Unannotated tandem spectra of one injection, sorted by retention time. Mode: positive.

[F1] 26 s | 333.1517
53.9755 [44]; 56.0501 [41]; 84.0807 [43]; 86.0965 [85]; 135.1491 [42]; 136.0625 [55]; 213.1713 [52]; 241.1044 [117]; 270.0753 [52]; 271.2512 [44]; 272.0914 [88]; 333.1512 [999]

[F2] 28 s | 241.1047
55.0548 [38]; 62.0164 [33]; 70.0655 [41]; 84.0807 [53]; 118.0848 [37]; 118.9072 [43]; 125.0797 [49]; 152.0695 [68]; 182.0395 [74]; 223.0568 [49]; 241.1031 [999]

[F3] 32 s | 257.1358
140.0682 [300]; 257.1360 [999]

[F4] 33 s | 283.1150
72.0811 [89]; 83.9726 [49]; 136.0751 [66]; 156.0780 [56]; 167.1264 [58]; 189.1960 [53]; 283.1154 [999]

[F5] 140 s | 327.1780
89.0590 [33]; 107.0490 [124]; 123.0443 [66]; 256.1841 [32]; 263.0699 [116]; 265.0864 [46]; 281.0802 [116]; 283.0956 [41]; 309.0768 [101]; 327.1774 [999]

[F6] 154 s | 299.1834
50.0507 [56]; 70.0517 [52]; 81.0035 [66]; 211.0765 [104]; 218.7862 [65]; 235.0735 [64]; 246.8894 [68]; 253.0860 [256]; 279.2450 [64]; 281.0810 [175]; 293.3317 [74]; 299.1827 [999]

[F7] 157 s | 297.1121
59.9567 [46]; 67.9002 [51]; 69.0338 [67]; 87.0803 [50]; 123.0441 [683]; 145.0650 [184]; 149.0598 [315]; 161.0597 [152]; 187.0751 [372]; 209.0966 [83]; 227.1082 [121]; 237.0902 [75]; 251.1080 [83]; 255.1005 [79]; 261.0945 [68]; 266.2637 [79]; 279.1015 [719]; 292.3658 [60]; 297.1096 [999]

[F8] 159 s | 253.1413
61.9041 [46]; 213.0437 [257]; 231.0541 [595]; 249.0643 [164]; 253.1411 [999]

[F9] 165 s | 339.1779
125.0966 [105]; 186.9156 [74]; 339.1779 [999]

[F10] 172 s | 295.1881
54.0074 [51]; 155.0562 [62]; 203.0004 [73]; 237.1095 [153]; 241.1365 [64]; 252.1953 [254]; 259.0977 [84]; 277.0850 [101]; 295.1877 [999]

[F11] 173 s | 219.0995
111.8642 [43]; 129.0704 [58]; 145.1013 [89]; 159.1168 [101]; 161.0591 [80]; 173.0601 [54]; 175.0751 [138]; 191.0693 [70]; 201.1279 [83]; 219.0993 [999]

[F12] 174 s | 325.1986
83.0858 [100]; 126.0912 [188]; 241.9722 [59]; 262.2229 [55]; 307.1483 [53]; 325.1991 [999]

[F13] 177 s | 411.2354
55.1792 [44]; 58.4523 [42]; 76.7446 [43]; 186.2604 [52]; 247.4192 [47]; 411.2387 [999]

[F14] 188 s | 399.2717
112.1286 [66]; 325.0621 [69]; 399.2745 [999]

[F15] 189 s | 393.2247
96.1027 [60]; 107.0501 [75]; 185.8879 [53]; 220.9684 [57]; 375.2164 [74]; 393.2285 [999]

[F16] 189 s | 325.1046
81.0702 [134]; 280.9564 [123]; 305.8035 [140]; 307.1512 [176]; 325.1027 [999]

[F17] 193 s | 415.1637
227.0592 [258]; 245.0697 [999]; 246.0734 [64]; 263.0804 [541]; 264.0835 [34]; 415.1638 [269]

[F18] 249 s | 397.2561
61.9373 [38]; 67.0247 [41]; 209.0782 [119]; 267.1195 [48]; 397.2561 [999]

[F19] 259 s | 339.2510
67.0841 [53]; 81.0702 [96]; 95.0854 [108]; 106.9529 [61]; 123.0412 [74]; 123.1169 [80]; 167.1979 [69]; 181.8022 [72]; 185.8755 [71]; 209.0778 [78]; 241.1168 [70]; 332.1081 [75]; 339.2507 [999]

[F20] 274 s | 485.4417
61.0063 [36]; 72.0809 [84]; 109.1015 [42]; 114.1025 [110]; 123.0416 [44]; 362.3416 [104]; 398.3640 [69]; 404.3647 [65]; 485.4427 [999]

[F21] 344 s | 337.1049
51.0274 [50]; 53.9835 [52]; 61.0491 [39]; 133.9657 [49]; 201.1645 [53]; 201.8205 [49]; 268.8961 [56]; 337.1038 [999]

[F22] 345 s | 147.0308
64.9276 [30]; 97.0077 [38]; 122.0192 [59]; 123.9644 [138]; 124.0149 [999]; 142.0257 [120]; 147.0309 [45]

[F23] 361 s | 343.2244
70.0655 [126]; 78.8771 [66]; 123.0415 [165]; 296.2932 [356]; 343.2242 [999]

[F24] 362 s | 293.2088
81.0701 [45]; 95.0858 [51]; 104.1194 [49]; 121.0977 [43]; 153.9778 [42]; 196.9421 [44]; 207.0968 [49]; 235.0944 [111]; 293.2090 [999]

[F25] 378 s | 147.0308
64.9276 [44]; 97.0076 [34]; 122.0193 [66]; 123.9644 [199]; 124.0149 [999]; 142.0255 [113]; 147.0317 [34]

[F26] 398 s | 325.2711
83.0854 [39]; 123.0419 [88]; 193.0837 [58]; 209.0793 [69]; 237.1094 [101]; 267.1211 [44]; 325.2710 [999]

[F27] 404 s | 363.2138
90.9766 [331]; 101.0464 [62]; 255.1451 [62]; 273.2961 [65]; 327.4027 [63]; 363.2138 [999]

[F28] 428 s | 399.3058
64.9776 [55]; 95.0857 [36]; 109.1009 [43]; 123.0418 [104]; 131.9250 [37]; 193.0840 [39]; 236.7784 [35]; 278.3362 [40]; 399.3078 [999]

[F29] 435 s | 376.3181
52.0543 [44]; 57.0704 [75]; 75.9160 [50]; 89.0595 [115]; 151.1665 [58]; 246.2645 [64]; 376.3186 [999]

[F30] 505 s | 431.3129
90.9766 [643]; 123.0416 [63]; 158.9639 [518]; 226.9511 [370]; 340.4051 [52]; 359.0235 [54]; 385.8388 [63]; 431.3123 [999]

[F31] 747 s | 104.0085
60.9869 [70]; 78.9972 [185]; 84.9598 [41]; 97.0076 [999]; 99.0032 [57]

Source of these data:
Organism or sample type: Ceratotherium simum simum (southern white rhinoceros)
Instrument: Q Exactive
Method: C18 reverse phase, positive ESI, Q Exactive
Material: feces
Extract: methanol-water (1:1)
Sex: male
Health: healthy
Title: SD Zoo - Rhino fecal samples 2019
